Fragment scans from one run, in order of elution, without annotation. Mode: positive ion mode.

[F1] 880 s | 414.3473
<peaks>
89.0616 78
101.0201 83
121.0654 159
133.0851 284
133.9772 128
140.0632 75
165.0893 322
174.9931 88
177.1157 81
178.1256 78
209.1145 219
247.2073 73
250.0725 83
251.8938 75
253.9803 73
261.2183 75
271.1356 164
271.1534 999
271.2011 73
272.1564 304
291.2344 78
297.9210 78
301.8604 75
318.8297 73
349.8095 156
351.8307 161
370.8221 86
371.7631 81
371.8192 78
384.7675 73
385.9696 73
397.3028 239
399.1508 73
399.3007 93
407.8406 73
410.0665 86
</peaks>

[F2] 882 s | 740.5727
<peaks>
81.0683 107
95.0802 151
95.0877 119
139.1155 119
140.0686 255
166.9590 131
179.1200 127
207.0614 107
216.0204 107
240.9985 119
263.2386 115
264.2466 203
301.1400 167
315.1584 107
337.2801 119
404.8843 123
439.3192 119
441.2337 143
461.8955 123
467.3748 135
491.3829 115
500.3070 143
523.8793 115
524.8362 123
548.6896 111
554.4671 151
599.4968 999
599.5319 163
600.5150 306
600.5358 235
600.5735 123
601.5630 163
608.7784 119
616.5878 111
707.1243 223
740.5624 302
</peaks>

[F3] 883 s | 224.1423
<peaks>
83.9367 98
93.0696 524
94.0711 168
98.9567 98
102.9448 94
102.9541 178
107.0544 94
114.9529 80
115.9643 213
116.9823 112
119.0486 189
121.0662 395
132.9679 122
143.9624 154
144.9589 87
145.0861 101
148.9542 217
148.9677 171
149.0215 108
153.9597 84
155.9733 269
155.9836 168
156.9486 87
159.9455 220
161.9733 241
164.9495 150
165.0553 999
166.0543 112
171.9748 108
177.9571 283
178.1227 175
179.9794 192
183.0897 87
200.9707 171
201.9803 129
209.0045 84
</peaks>

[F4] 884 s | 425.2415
<peaks>
101.0632 141
119.0494 150
130.0804 127
133.0867 132
148.0364 136
149.0233 136
158.9688 127
166.9966 127
171.1407 159
174.9911 127
188.9018 191
198.1198 150
206.8809 127
207.0042 145
228.9057 127
229.9051 127
236.8694 154
239.1460 254
255.1918 132
291.9062 132
304.9000 141
318.6903 136
343.2893 141
346.8011 150
352.8136 132
365.1930 999
365.2599 209
366.1908 150
377.8355 136
385.0799 154
390.1432 150
392.3020 150
407.3307 191
407.3647 136
408.9636 127
409.0132 127
</peaks>

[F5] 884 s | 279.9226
<peaks>
121.0300 81
139.1101 22
147.0788 22
148.0793 22
149.0231 999
149.0443 73
150.0283 51
153.0129 20
154.0794 22
160.9630 22
167.0325 59
171.0316 34
173.0531 44
173.0609 36
174.0548 22
177.9765 22
201.0487 107
202.0504 67
219.0595 57
219.0713 38
229.9608 25
236.8839 51
238.2898 26
244.8925 20
255.9847 21
278.0863 24
</peaks>

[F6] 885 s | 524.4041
<peaks>
86.0999 185
91.0532 56
91.0620 53
104.1075 77
104.1224 54
125.0034 153
133.0819 63
184.0716 980
185.0816 64
227.0243 51
227.1374 53
241.1197 64
248.1203 58
270.3163 79
298.3448 221
301.1400 49
323.8185 53
327.2060 102
327.2163 96
337.2810 91
359.1505 58
395.0600 54
398.7131 92
399.7902 81
400.7870 84
439.8269 91
440.8543 56
459.1328 58
465.0725 54
477.8274 82
482.1726 53
495.8290 260
509.4019 94
522.5557 129
522.5977 999
522.6512 68
</peaks>

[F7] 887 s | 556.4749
<peaks>
89.0581 239
101.0771 90
119.0527 72
133.0875 224
136.0862 70
140.0687 67
158.9701 105
177.1103 192
187.1156 67
218.0772 70
218.0908 67
223.0698 72
231.1625 77
236.1913 67
246.1205 92
277.2063 85
277.2700 75
299.9034 70
301.0603 67
303.1703 67
313.1560 72
341.0551 67
371.2274 999
371.2474 217
372.2277 202
375.7258 67
376.1532 75
407.2751 77
412.3325 72
414.9915 82
434.2387 82
502.3293 77
518.5147 72
521.1393 72
539.4165 122
552.6158 112
</peaks>

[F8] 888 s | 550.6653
<peaks>
86.1062 81
100.0746 97
104.1161 78
178.1338 76
184.0719 331
201.1740 81
204.0765 70
214.9373 81
218.0275 81
218.1043 83
219.1161 83
229.9190 99
235.9514 73
238.0347 104
240.1034 70
297.9369 76
298.3459 999
298.3608 162
299.3522 94
329.8127 83
333.2327 141
342.1585 70
351.2281 94
385.3413 76
392.7357 83
408.1282 81
417.1210 70
418.1753 73
434.0697 70
460.9649 83
492.3131 94
492.3471 94
515.0312 73
529.1658 76
536.0159 78
536.4555 83
</peaks>

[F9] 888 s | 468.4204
<peaks>
116.9955 39
118.9408 34
133.0862 177
137.1096 38
152.0586 34
163.9032 32
177.1083 55
177.1300 35
195.1233 73
210.9810 38
229.8795 36
241.1625 32
247.1206 29
283.1741 999
284.1770 107
285.1844 31
289.0311 38
295.0558 29
298.2910 29
311.1627 28
317.1727 28
321.2561 35
331.1568 33
331.2292 28
338.1775 43
338.3042 33
352.8050 33
353.7689 40
366.1644 29
398.9306 36
406.2161 31
436.8329 32
448.3072 29
452.3614 32
455.3683 33
464.1651 29
</peaks>

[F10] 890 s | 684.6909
<peaks>
83.0853 264
104.1036 128
151.0334 170
165.0773 132
222.1015 170
251.0296 132
252.2663 383
253.3098 128
264.2688 464
265.2598 153
268.8015 132
280.3014 208
281.2376 136
282.2846 999
283.2812 430
292.3091 281
293.2851 221
298.3148 132
299.0603 187
299.0779 221
300.2850 187
310.3104 502
311.3707 145
325.0593 132
328.3575 140
345.2975 132
350.8926 179
430.0813 191
443.2393 259
459.3066 145
666.6184 191
666.6562 383
667.6323 374
680.2841 132
681.9901 153
684.6982 259
</peaks>

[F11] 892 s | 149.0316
<peaks>
82.9383 90
96.9417 80
98.0375 70
106.9040 63
111.0395 50
120.8399 43
121.0282 839
121.0537 87
123.9647 999
123.9749 250
125.1281 40
133.0920 77
147.0806 70
</peaks>

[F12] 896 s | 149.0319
<peaks>
89.0168 57
91.0547 101
92.0463 101
104.0583 93
108.9156 83
109.1458 25
111.0395 97
121.0167 32
121.0386 93
122.0292 83
123.9645 999
123.9862 137
124.0669 40
131.1354 40
</peaks>

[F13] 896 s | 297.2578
<peaks>
81.0338 630
81.0876 695
85.1006 434
109.0994 586
115.9650 977
117.9595 500
119.0878 434
123.9663 478
128.9932 565
133.9747 434
147.0156 586
147.9582 608
149.1430 717
153.1232 543
162.1285 630
184.8817 434
216.9168 478
220.1733 543
221.8893 608
229.1424 934
230.1535 478
235.8761 500
249.8716 456
251.9169 999
252.1271 652
253.8876 456
256.1709 434
257.3164 630
263.1021 456
265.2593 565
266.0902 500
269.1328 434
283.2694 434
289.0337 673
293.9419 434
295.1820 717
</peaks>

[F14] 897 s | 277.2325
<peaks>
91.0517 33
93.0329 33
93.0699 91
94.8997 33
95.0003 81
95.0817 45
95.0888 35
95.1026 51
99.0770 32
105.0711 34
111.0411 33
113.0390 33
117.9978 34
119.0857 49
121.0309 109
133.0213 48
135.1164 48
146.0964 30
147.0843 32
149.0237 999
153.9350 32
161.0874 33
162.1246 32
163.1476 36
165.1304 36
167.0352 34
170.0609 31
171.0336 51
173.0545 34
179.1468 46
183.0317 51
196.1403 31
201.0492 47
218.1541 31
219.0538 222
220.0916 31
</peaks>

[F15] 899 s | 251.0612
<peaks>
81.0738 441
95.0922 235
109.1010 441
115.9596 220
116.0585 367
133.0902 397
133.9729 338
134.9795 294
135.1147 485
137.0952 367
153.0683 441
155.0596 308
169.9691 485
173.0122 235
175.0154 367
179.1036 411
193.0892 808
196.9635 808
207.1782 264
212.0630 191
218.9598 353
224.0334 485
233.0306 573
234.0552 426
234.1606 250
235.1714 206
245.8756 470
247.0388 220
249.1341 294
249.2211 470
251.0636 999
</peaks>

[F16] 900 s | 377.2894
<peaks>
89.0572 188
89.0746 225
105.0350 210
115.9662 195
117.8465 218
133.0884 781
160.0825 195
189.0302 240
195.1255 368
195.1489 240
201.0502 233
212.0229 210
219.0708 188
220.0961 195
224.0632 188
237.0979 233
241.1506 180
247.2434 248
249.1486 195
250.1112 218
251.0418 999
262.1618 188
269.1027 218
279.0904 225
309.1618 383
311.1114 218
316.9465 188
329.3069 210
333.8365 210
344.0669 195
358.1097 255
363.3126 421
363.3460 188
370.2328 203
372.7850 195
375.3013 548
</peaks>

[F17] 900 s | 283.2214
<peaks>
83.0861 70
112.1197 44
119.0878 70
127.0533 43
128.0611 175
143.0849 90
147.0788 40
153.0777 40
169.0643 75
171.0804 623
171.1030 74
173.0907 66
178.0868 41
184.1082 48
185.0920 48
197.1008 91
211.8981 43
212.9914 43
213.1271 999
213.1635 68
214.1294 115
227.1438 175
228.1477 55
228.9141 119
228.9382 43
231.0997 45
233.9017 158
236.2195 40
241.1577 91
241.1698 79
244.8843 64
251.9091 84
261.8967 56
264.0763 47
279.9101 122
283.2189 114
</peaks>

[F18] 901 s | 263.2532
<peaks>
77.0397 420
109.0994 521
109.1122 348
115.9629 405
116.9707 507
119.0343 420
122.0664 333
125.9771 304
130.0490 507
133.9782 362
137.0755 478
137.0952 290
143.0740 493
145.1211 290
151.1444 521
157.1251 290
170.9665 319
173.1210 463
175.0762 391
177.9541 362
179.9815 434
199.0410 348
203.8775 333
209.9017 333
211.8936 391
219.1682 463
228.8965 391
229.1499 739
241.8738 405
247.1760 319
251.9049 999
251.9303 449
256.8893 376
257.9233 290
261.1317 348
261.1565 348
</peaks>

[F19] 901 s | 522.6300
<peaks>
103.0302 65
133.0867 94
133.0945 79
140.0687 81
156.1021 65
173.0816 111
177.0037 63
177.1122 117
184.0765 163
199.1252 75
236.9589 67
258.0979 67
265.1222 65
268.3023 115
270.2843 73
270.3131 999
271.2457 86
271.3181 152
298.3481 607
299.3502 125
323.8267 67
358.8003 79
359.1649 86
399.1111 165
399.7824 102
403.0936 65
439.8232 106
444.2679 63
444.9716 63
495.8374 209
496.8266 81
496.8463 77
509.4049 219
511.3760 69
</peaks>

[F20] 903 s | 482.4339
<peaks>
85.1076 99
111.0847 128
121.9717 105
131.0670 115
133.0866 220
149.0196 96
167.0520 109
177.1108 578
180.8760 93
201.1132 93
223.0640 721
224.0609 185
225.0514 310
226.0396 281
227.2416 131
234.1208 105
240.0441 99
248.0657 144
283.0273 163
283.1774 744
283.2191 124
284.1865 252
291.2292 96
297.0761 179
299.0615 227
300.0836 134
315.2846 297
340.2075 99
385.3112 96
403.2749 96
422.2631 172
441.3269 96
449.8188 96
465.3773 999
465.4095 262
477.2907 112
</peaks>

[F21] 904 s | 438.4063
<peaks>
87.0448 32
89.0600 169
111.1170 38
115.9662 35
133.0877 156
133.1071 47
140.0720 84
141.1597 37
149.0196 48
149.0925 32
151.0917 72
156.0409 33
177.1144 93
178.1206 64
180.9872 33
184.2141 32
189.1649 40
210.1813 36
222.1357 47
227.2297 33
239.1482 999
239.1744 32
240.1521 62
265.0773 38
296.1059 36
315.2971 37
351.8395 35
375.8742 33
377.3209 42
384.2302 38
399.1141 33
402.3378 33
421.3538 314
421.4436 42
422.3459 51
436.3179 35
</peaks>

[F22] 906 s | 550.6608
<peaks>
89.0622 86
111.0782 61
133.0861 79
199.1271 100
206.8743 56
250.1780 96
255.2306 120
259.1023 54
295.7715 56
296.3261 69
298.3461 999
298.3704 112
299.3500 323
302.9145 59
359.3448 63
378.3029 61
394.7436 61
414.7639 52
447.1022 57
464.8712 54
465.2487 73
534.3621 54
548.4221 103
549.1483 63
</peaks>

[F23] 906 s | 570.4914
<peaks>
89.0592 149
112.0451 26
133.0868 101
140.0671 71
156.0256 26
177.1151 91
177.1243 54
177.1463 26
185.1126 41
189.1102 29
215.1079 26
221.1365 34
251.1800 27
269.2207 33
282.2775 59
299.1509 26
353.2623 27
358.1358 29
371.2275 999
371.2792 43
372.2198 67
372.2253 109
372.2334 83
372.2572 41
373.2370 33
381.7825 26
405.1832 27
437.2489 30
450.2833 30
487.0455 34
553.4277 173
553.4484 102
554.4319 33
554.5181 95
555.3975 34
555.4331 31
</peaks>

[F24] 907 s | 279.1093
<peaks>
91.0564 56
108.0260 40
119.0861 34
120.9881 40
121.0279 146
128.0630 27
129.0663 32
133.0213 29
135.1164 36
149.0227 999
149.9873 29
150.0379 35
153.0645 27
154.0767 91
155.0805 35
157.0170 41
162.1460 30
163.0733 34
164.9357 30
165.0733 30
167.0421 29
167.1469 42
171.0385 32
173.0471 96
173.0807 37
177.9847 40
201.0489 139
202.0499 29
219.0552 614
220.0578 57
222.0832 41
244.1384 39
258.0094 34
262.0453 35
267.8987 36
269.9138 62
</peaks>

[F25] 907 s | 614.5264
<peaks>
89.0567 183
116.0750 49
133.0859 145
135.0809 49
141.0905 47
157.1059 47
167.0540 107
223.0515 54
226.0448 87
239.0937 109
240.0974 65
241.0959 102
285.0019 65
287.0109 123
299.0593 206
299.1245 49
300.0654 69
337.2745 73
355.0657 54
356.0748 173
357.0687 247
358.0718 103
368.9854 58
415.2557 999
415.3335 68
416.2560 192
471.1801 47
567.4542 51
597.4269 59
597.4502 111
597.4583 172
597.4639 111
598.4412 68
599.4642 55
612.1865 131
614.5298 99
</peaks>

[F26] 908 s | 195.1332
<peaks>
89.0601 74
91.0503 101
105.8682 44
106.0724 113
106.0888 62
106.9784 50
107.0493 827
108.1008 41
109.0786 47
117.0800 50
135.0443 999
135.0778 166
136.0467 243
147.0955 74
172.9538 41
176.0701 86
176.1189 77
189.1670 47
195.1339 92
</peaks>

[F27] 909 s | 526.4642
<peaks>
87.0436 26
89.0591 93
90.0618 24
133.0868 134
155.1129 29
177.1105 149
221.1351 51
239.1413 35
283.1560 31
283.1736 47
283.1852 25
299.3496 30
309.1986 30
309.2457 30
313.0299 24
327.2018 999
327.2378 81
328.2058 135
328.2255 87
329.2085 32
357.1442 22
495.8335 21
496.8463 36
497.8189 25
509.4082 151
509.4739 27
510.4142 35
523.6027 204
524.2211 20
524.2534 33
524.6015 75
524.6160 38
</peaks>

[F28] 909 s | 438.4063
<peaks>
89.0614 154
133.0846 218
177.1097 148
195.1216 43
221.1347 21
239.1494 999
239.1857 77
240.1514 138
421.3506 115
</peaks>

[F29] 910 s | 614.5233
<peaks>
134.1112 152
136.0612 167
140.0687 350
167.0599 152
177.1128 601
178.9438 162
179.1179 173
179.1794 157
241.0954 371
283.0247 167
283.2591 241
285.0070 397
289.0089 204
301.0683 298
301.8444 157
302.0636 397
303.0664 157
310.8657 157
313.2780 256
328.2271 183
337.2787 282
356.0684 272
357.0663 857
357.0833 204
358.0576 167
358.0733 267
360.0750 209
415.2602 999
416.2520 377
420.0180 178
420.9843 382
435.1037 157
449.2703 173
511.2125 157
597.4308 235
612.1942 612
</peaks>

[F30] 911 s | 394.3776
<peaks>
89.0606 156
107.0697 31
133.0859 156
151.0956 72
177.1121 71
177.1259 22
195.1234 999
195.1486 64
195.1666 24
196.1264 110
197.1322 29
375.3113 23
377.3234 45
</peaks>

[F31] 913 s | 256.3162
<peaks>
89.0616 387
89.0688 467
120.9813 580
121.1026 483
130.1328 355
133.0887 806
134.0952 435
140.0669 483
144.1733 999
145.1783 435
159.1213 371
163.0029 516
165.0399 467
169.0085 290
175.1451 467
178.1420 306
180.1664 435
188.1452 403
190.9694 290
195.0955 419
198.1349 500
199.1360 419
200.0660 661
205.0530 500
209.1328 338
210.1036 306
212.0808 435
222.1243 306
229.1235 355
238.0866 419
239.0750 403
239.1413 516
247.9178 419
251.9060 338
253.8974 403
254.2487 419
</peaks>

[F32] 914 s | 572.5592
<peaks>
91.0547 40
121.0957 50
133.0937 33
177.1129 82
203.0604 50
241.2695 32
252.2709 89
254.2479 77
254.2831 66
264.2666 294
264.2968 51
265.2514 68
265.2668 60
270.2809 76
271.2667 60
273.2571 36
282.2792 542
282.3094 66
283.2847 146
300.2924 154
314.2716 41
358.0402 33
371.2248 231
372.2355 41
518.5007 36
536.5043 142
537.4934 35
553.4302 146
554.5165 999
554.5603 140
554.5868 34
555.2764 34
555.5130 199
556.5201 48
570.4549 140
570.5157 46
</peaks>

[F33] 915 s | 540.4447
<peaks>
90.0626 228
124.0840 214
178.1256 221
199.1554 235
199.1662 264
205.1087 264
206.1197 235
211.9598 350
212.0184 221
213.2149 328
239.1815 235
256.0386 214
257.2526 328
258.1176 243
258.2479 214
270.3145 271
283.1844 228
299.0649 392
301.2795 350
316.0287 293
327.0439 221
327.2013 999
341.0551 221
342.0756 478
355.1927 342
397.3530 371
407.3280 335
425.5074 228
495.3646 307
495.4008 599
496.3956 221
523.3992 492
523.4308 293
537.6274 264
538.5919 621
540.4449 899
</peaks>

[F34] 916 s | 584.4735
<peaks>
113.0765 482
123.1190 448
133.0814 689
145.1045 448
159.1232 465
162.0681 534
174.9891 465
199.0733 482
210.1258 482
221.1398 689
249.1317 448
257.2463 861
260.0716 482
274.1173 757
279.7097 516
292.1783 534
301.2596 500
304.0612 534
305.0123 534
306.1175 465
327.0800 500
332.8974 482
337.2259 999
359.8790 603
368.1884 448
371.2265 706
385.1744 895
409.1772 516
417.2273 482
423.1455 654
474.6656 482
475.3029 516
480.4027 516
534.1710 585
556.3350 516
582.4116 534
</peaks>

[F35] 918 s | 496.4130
<peaks>
140.0705 242
140.9960 325
159.1117 233
161.1223 250
177.1114 649
199.1342 733
199.1740 416
223.2002 266
243.2304 250
251.1558 491
257.2329 300
259.1146 258
269.1831 250
278.0914 225
283.1757 383
286.7894 242
301.2702 233
302.8612 233
307.2005 275
308.0946 258
315.1856 225
319.8145 242
324.8358 250
329.8711 250
337.8370 250
353.2652 258
365.8540 233
425.2043 250
439.0402 325
439.1300 242
439.8438 616
441.2948 250
451.3591 308
459.3427 250
490.2400 233
494.5635 999
</peaks>

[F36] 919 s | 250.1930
<peaks>
90.9466 179
93.0713 130
108.9028 166
115.9662 117
121.0285 185
129.0958 148
133.9717 345
135.1253 185
136.0683 173
144.0553 204
146.0631 191
146.0964 160
149.0233 148
152.0793 197
187.1135 99
190.9059 130
193.0843 117
196.9630 351
211.9137 136
218.8828 228
222.1266 117
231.1392 160
241.9855 999
242.0476 117
248.1686 142
248.2047 136
248.2411 321
250.1911 154
</peaks>

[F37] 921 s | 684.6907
<peaks>
149.0402 147
167.0536 317
168.0764 109
223.0927 138
225.0405 446
226.0439 253
239.0931 285
264.2681 826
265.2668 164
282.2802 731
282.2950 409
283.2789 245
285.0079 213
299.0606 276
300.0638 279
300.2919 239
301.2956 144
310.3079 570
327.2019 153
355.0719 455
356.3576 121
359.0276 999
360.0336 452
362.0269 124
407.2812 115
418.9873 121
429.0853 346
430.0876 412
431.0851 302
630.5848 115
648.6292 121
666.6349 176
666.6619 124
667.6467 147
667.6733 161
667.6793 213
</peaks>

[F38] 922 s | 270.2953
<peaks>
91.0517 52
98.0603 47
101.0724 33
107.0861 35
118.0892 38
121.0689 52
123.0426 46
135.0791 47
136.0557 69
149.0196 49
158.1529 999
158.1784 49
159.1601 102
161.0951 52
173.1310 33
181.1004 44
183.1125 46
190.9229 30
195.0078 41
196.9699 49
210.1258 30
213.1009 38
215.0024 28
218.1971 38
218.2106 42
219.2181 36
225.1691 28
226.1142 31
237.0744 55
240.2694 42
246.9715 47
250.9933 31
255.0427 33
255.2309 31
265.0001 30
</peaks>

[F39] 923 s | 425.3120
<peaks>
91.0620 151
101.0648 182
102.9510 131
117.0204 161
121.1009 177
127.1448 141
140.0669 177
149.0220 999
149.0458 172
167.0348 293
186.1014 161
194.1515 131
196.1253 136
203.1285 146
214.9418 161
217.0025 136
218.8692 182
223.1270 141
239.1342 187
239.1484 202
245.9789 151
286.1469 151
289.2888 177
301.1390 252
315.1965 151
324.3697 156
351.2138 141
359.1095 227
367.3430 287
380.1989 146
389.2925 172
389.3091 172
407.3311 560
409.2856 192
423.1613 141
423.2762 252
</peaks>

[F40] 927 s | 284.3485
<peaks>
85.0271 175
89.9624 182
91.0554 363
95.0832 265
97.0608 154
106.0620 168
116.9723 203
118.9659 216
121.0605 189
129.0715 189
147.0825 168
149.0551 182
154.0775 175
164.1110 237
172.1716 258
173.0404 224
181.0654 203
183.1726 203
190.0735 182
205.9439 154
210.8943 175
214.1256 154
224.1554 237
234.8851 175
239.0845 216
242.1929 154
243.0060 189
251.2067 161
254.8960 161
261.8942 182
266.1951 189
266.2850 154
267.1450 224
267.8987 168
279.8992 168
284.3479 999
</peaks>
